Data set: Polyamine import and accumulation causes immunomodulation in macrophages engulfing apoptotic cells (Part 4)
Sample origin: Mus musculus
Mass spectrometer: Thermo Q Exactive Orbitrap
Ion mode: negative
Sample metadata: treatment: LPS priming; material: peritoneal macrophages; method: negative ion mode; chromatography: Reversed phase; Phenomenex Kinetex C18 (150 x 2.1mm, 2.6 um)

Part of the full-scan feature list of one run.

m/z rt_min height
174.886 3.76 7.4e4
92.926 3.76 6.6e4
844.607 3.76 6.5e4
94.924 3.76 5.1e4
130.956 3.76 4.6e4
154.941 3.76 3.7e4
134.046 3.76 1.2e5
159.938 3.76 1.1e5
79.029 3.76 1.0e5
104.952 3.76 9.8e4
144.040 3.76 9.5e4
99.924 3.76 9.4e4
554.346 3.76 5.9e4
205.936 3.76 5.6e4
108.934 3.76 4.5e4
156.943 3.76 3.7e4
239.969 3.77 1.3e5
187.009 3.77 1.3e5
138.859 3.77 1.2e5
146.907 3.77 1.2e5
155.962 3.77 1.0e5
139.896 3.77 1.0e5
156.990 3.77 9.9e4
283.906 3.77 7.5e4
124.948 3.77 7.4e4
285.904 3.77 6.9e4
110.999 3.77 6.2e4
164.927 3.77 6.0e4
142.974 3.77 5.8e4
153.991 3.77 5.5e4
343.994 3.77 5.3e4
133.929 3.77 5.3e4
148.905 3.77 5.2e4
122.071 3.77 4.8e4
195.905 3.77 1.1e5
149.993 3.77 9.9e4
173.955 3.77 9.1e4
219.863 3.77 9.1e4
192.958 3.77 5.6e4
208.957 3.78 6.7e4
164.862 3.78 6.3e4
204.865 3.78 5.3e4
206.863 3.78 5.0e4
346.055 3.78 4.7e4
88.931 3.78 2.8e4
195.968 3.78 1.7e4
149.904 3.79 1.4e5
115.932 3.79 1.3e5
180.939 3.79 1.2e5
320.880 3.79 6.0e4
98.954 3.79 5.3e4
117.930 3.79 5.1e4
124.965 3.79 5.0e4
382.550 3.79 4.9e4
196.884 3.79 4.6e4
279.870 3.79 4.2e4
142.981 3.79 3.2e4
436.820 3.79 2.9e4
142.978 3.79 2.5e4
277.874 3.79 1.4e5
162.887 3.79 1.4e5
161.888 3.79 1.0e5
201.903 3.79 8.8e4
354.851 3.79 8.4e4
166.890 3.79 8.2e4
151.902 3.79 8.0e4
240.907 3.79 7.8e4
356.847 3.79 7.7e4
163.888 3.79 6.5e4
200.903 3.79 4.6e4
318.884 3.79 4.2e4
337.796 3.79 4.1e4
426.022 3.79 3.3e4
376.855 3.79 2.4e4
138.979 3.79 1.6e4
178.944 3.80 1.5e5
176.948 3.80 1.5e5
236.915 3.80 1.4e5
204.903 3.80 1.3e5
240.870 3.80 1.2e5
292.899 3.80 1.0e5
290.903 3.80 8.8e4
202.902 3.80 8.7e4
198.904 3.80 6.5e4
242.872 3.80 5.6e4
206.905 3.80 5.0e4
130.991 3.80 4.6e4
140.001 3.80 3.1e4
334.797 3.80 3.0e4
214.921 3.80 3.0e4
144.976 3.80 2.5e4
374.858 3.80 1.7e4
99.970 3.80 1.6e4
88.986 3.80 9.7e4
238.869 3.80 9.4e4
237.871 3.80 8.7e4
340.795 3.80 5.5e4
239.871 3.80 4.9e4
171.138 3.80 3.9e4
338.795 3.80 3.7e4
316.889 3.80 3.1e4
314.336 3.80 2.7e4
342.797 3.80 2.3e4
133.013 3.80 1.8e4
234.872 3.81 8.5e4
174.991 3.81 7.2e4
352.856 3.81 4.0e4
173.948 3.81 3.4e4
354.318 3.81 3.0e4
274.352 3.81 2.0e4
180.077 3.82 3.3e4
136.897 3.82 3.2e4
136.990 3.82 1.8e4
136.014 3.82 1.5e4
154.974 3.83 5.7e4
132.981 3.83 5.1e4
219.088 3.83 1.3e4
103.002 3.83 6.4e4
182.988 3.83 2.4e4
174.933 3.83 2.3e4
134.058 3.83 2.1e4
299.044 3.83 1.9e4
125.054 3.84 4.4e4
156.055 3.84 3.3e4
90.970 3.84 3.0e4
152.885 3.84 2.5e4
143.914 3.84 2.4e4
346.836 3.84 2.0e4
138.909 3.84 1.8e4
221.121 3.85 1.3e5
299.098 3.85 1.2e5
99.005 3.85 1.1e5
150.888 3.85 8.7e4
100.984 3.85 7.1e4
105.018 3.85 6.9e4
234.369 3.85 2.7e4
258.881 3.85 2.3e4
336.795 3.85 2.2e4
175.951 3.85 2.2e4
327.863 3.85 2.0e4
386.819 3.85 1.8e4
178.914 3.85 1.7e4
255.232 3.85 3.9e4
146.054 3.85 3.2e4
171.047 3.85 2.2e4
93.000 3.85 2.1e4
196.894 3.87 9.0e4
178.972 3.87 2.4e4
254.900 3.87 2.2e4
120.895 3.87 2.1e4
210.930 3.87 2.0e4
372.862 3.87 1.8e4
273.883 3.87 1.6e4
256.902 3.87 9.8e4
192.910 3.87 5.6e4
118.898 3.87 5.2e4
93.044 3.87 3.5e4
336.868 3.87 3.4e4
355.851 3.87 2.7e4
255.918 3.87 1.7e4
77.013 3.87 1.7e4
151.069 3.87 1.7e4
426.802 3.87 1.7e4
138.889 3.88 8.6e4
115.029 3.88 5.5e4
185.082 3.88 3.2e4
218.898 3.88 2.0e4
338.988 3.88 1.9e4
112.980 3.88 1.4e4
158.054 3.88 1.4e4
272.883 3.88 6.6e4
66.016 3.88 6.4e4
157.061 3.88 4.6e4
98.965 3.88 4.6e4
119.043 3.88 2.9e4
298.864 3.88 2.8e4
96.044 3.88 2.6e4
247.896 3.88 2.3e4
133.922 3.88 2.3e4
191.019 3.88 2.2e4
74.960 3.88 2.1e4
240.076 3.88 2.1e4
153.029 3.88 1.9e4
120.037 3.88 1.4e4
112.988 3.88 1.3e4
275.878 3.88 1.2e4
110.071 3.89 7.8e4
111.055 3.89 7.3e4
158.924 3.89 3.8e4
192.077 3.89 3.0e4
184.062 3.89 2.6e4
296.819 3.89 2.3e4
129.018 3.89 2.2e4
163.061 3.90 1.4e5
94.003 3.90 1.3e5
112.014 3.90 1.2e5
66.008 3.90 1.1e5
93.019 3.90 9.4e4
84.019 3.90 7.2e4
174.077 3.90 4.8e4
111.030 3.90 4.8e4
123.030 3.90 4.5e4
127.025 3.90 4.2e4
68.024 3.90 3.6e4
205.072 3.90 3.5e4
147.030 3.90 3.4e4
190.072 3.90 3.2e4
118.014 3.90 3.1e4
121.014 3.90 3.0e4
125.045 3.90 3.0e4
158.071 3.90 2.8e4
216.088 3.90 2.8e4
139.061 3.90 2.8e4
146.046 3.90 2.6e4
174.066 3.90 2.5e4
176.045 3.90 2.4e4
153.029 3.90 2.3e4
109.998 3.90 2.2e4
162.030 3.90 2.2e4
164.057 3.90 2.0e4
138.894 3.90 1.9e4
190.061 3.90 1.9e4
243.099 3.90 1.8e4
83.035 3.90 1.8e4
219.088 3.90 1.7e4
178.072 3.90 1.7e4
129.044 3.90 1.7e4
187.072 3.90 1.5e4
119.060 3.90 9.4e4
186.077 3.90 9.0e4
175.061 3.90 8.4e4
178.061 3.90 6.6e4
202.072 3.90 3.9e4
123.066 3.90 3.4e4
188.093 3.90 3.1e4
165.040 3.90 3.0e4
212.093 3.90 3.0e4
213.088 3.90 3.0e4
191.056 3.90 2.7e4
201.077 3.90 2.4e4
201.088 3.90 2.4e4
149.082 3.90 2.4e4
287.880 3.90 2.3e4
151.025 3.90 2.3e4
203.093 3.90 2.1e4
176.057 3.90 2.1e4
225.089 3.90 2.0e4
214.073 3.90 1.9e4
93.021 3.90 1.8e4
154.941 3.90 1.7e4
155.035 3.90 1.7e4
228.088 3.90 1.7e4
203.056 3.90 1.6e4
174.985 3.90 1.5e4
162.066 3.91 8.9e4
191.093 3.91 2.9e4
159.030 3.91 2.8e4
204.088 3.91 2.5e4
176.082 3.91 2.2e4
149.054 3.91 2.0e4
210.078 3.91 2.0e4
118.003 3.91 1.9e4
153.040 3.91 1.8e4
114.029 3.91 1.7e4
111.038 3.91 1.6e4
207.088 3.91 1.5e4
158.992 3.91 1.5e4
96.019 3.92 5.2e4
109.014 3.92 3.7e4
156.000 3.92 3.5e4
161.099 3.92 2.7e4
136.014 3.92 2.4e4
124.014 3.92 3.4e4
143.035 3.92 2.8e4
188.057 3.92 2.5e4
154.024 3.92 2.3e4
102.029 3.92 1.8e4
84.950 3.92 1.5e4
92.032 3.93 9.6e4
290.903 3.93 1.3e4
179.093 3.93 1.1e4
234.819 3.93 4.0e4
146.023 3.93 3.8e4
124.003 3.93 2.8e4
183.066 3.93 2.6e4
236.816 3.93 1.8e4
198.904 3.93 1.5e4
505.988 3.94 3.2e4
136.897 3.95 4.4e4
144.110 3.95 1.2e4
295.831 3.95 1.2e5
174.946 3.95 7.7e4
214.858 3.95 6.7e4
96.976 3.95 4.7e4
292.836 3.95 4.5e4
115.989 3.95 4.5e4
296.828 3.95 4.4e4
372.808 3.95 1.7e4
100.990 3.95 1.1e4
96.027 3.96 1.7e4
172.050 3.96 1.4e4
174.985 3.96 1.4e4
130.956 3.96 1.4e4
119.047 3.96 1.2e4
132.038 3.96 1.2e4
151.060 3.97 6.1e4
109.035 3.97 1.3e4
136.897 3.97 4.5e4
112.988 3.97 1.3e4
194.056 3.97 1.1e4
196.062 3.97 1.0e4
117.044 3.98 4.9e4
207.105 3.98 2.8e4
125.071 3.98 1.7e4
115.002 3.98 1.5e4
158.949 3.98 1.2e4
196.884 3.98 1.1e4
217.853 3.98 1.3e5
316.778 3.98 4.5e4
106.043 3.98 3.3e4
389.309 3.98 2.8e4
134.864 3.98 1.4e4
199.850 3.98 1.3e4
97.028 3.98 1.1e4
171.076 4.00 2.7e4
152.082 4.01 2.2e4
153.029 4.01 1.8e4
142.061 4.01 1.7e4
93.021 4.01 1.4e4
96.983 4.01 1.3e4
155.035 4.01 1.2e4
125.927 4.01 1.1e4
136.897 4.02 3.5e4
218.851 4.02 3.4e4
141.065 4.02 2.7e4
126.066 4.02 2.0e4
116.009 4.02 1.3e4
154.025 4.02 1.2e4
157.068 4.02 1.2e4
200.858 4.03 2.4e4
196.909 4.03 1.7e4
77.013 4.03 1.4e4
156.004 4.03 1.3e4
132.038 4.03 1.0e4
129.969 4.04 9.0e3
98.043 4.04 3.7e4
147.055 4.04 2.2e4
158.035 4.04 2.0e4
316.889 4.04 2.0e4
168.077 4.04 1.8e4
117.986 4.04 1.7e4
92.013 4.04 1.6e4
151.069 4.04 1.5e4
196.072 4.04 1.5e4
165.066 4.04 1.3e4
114.029 4.04 1.1e4
117.931 4.04 1.0e4
108.044 4.05 3.8e4
167.056 4.05 1.6e4
122.974 4.05 1.5e4
93.021 4.05 1.4e4
196.884 4.05 1.0e4
185.046 4.05 9.4e3
108.027 4.06 1.8e4
110.036 4.06 1.6e4
70.011 4.06 1.1e4
106.028 4.06 1.0e4
94.028 4.06 5.3e4
144.922 4.06 5.0e4
174.886 4.06 9.1e3
139.050 4.07 9.1e4
151.050 4.07 6.3e4
149.034 4.07 2.6e4
142.982 4.07 1.5e4
190.964 4.07 2.7e4
98.034 4.08 7.3e4
153.066 4.08 3.1e4
108.008 4.08 1.7e4
202.902 4.08 1.3e4
99.055 4.08 1.1e4
219.175 4.08 1.1e4
151.014 4.08 9.9e3
96.027 4.09 1.6e4
158.924 4.09 1.3e4
124.039 4.09 4.8e4
129.044 4.09 1.6e4
100.924 4.09 9.2e3
272.860 4.10 1.5e4
264.951 4.10 1.1e4
103.017 4.10 1.0e4
102.026 4.10 9.2e3
182.056 4.11 2.4e4
218.963 4.11 1.8e4
342.798 4.11 1.6e4
212.849 4.11 1.4e4
109.022 4.11 1.2e4
101.974 4.11 1.0e4
161.912 4.11 3.1e4
106.043 4.11 1.8e4
174.933 4.11 1.6e4
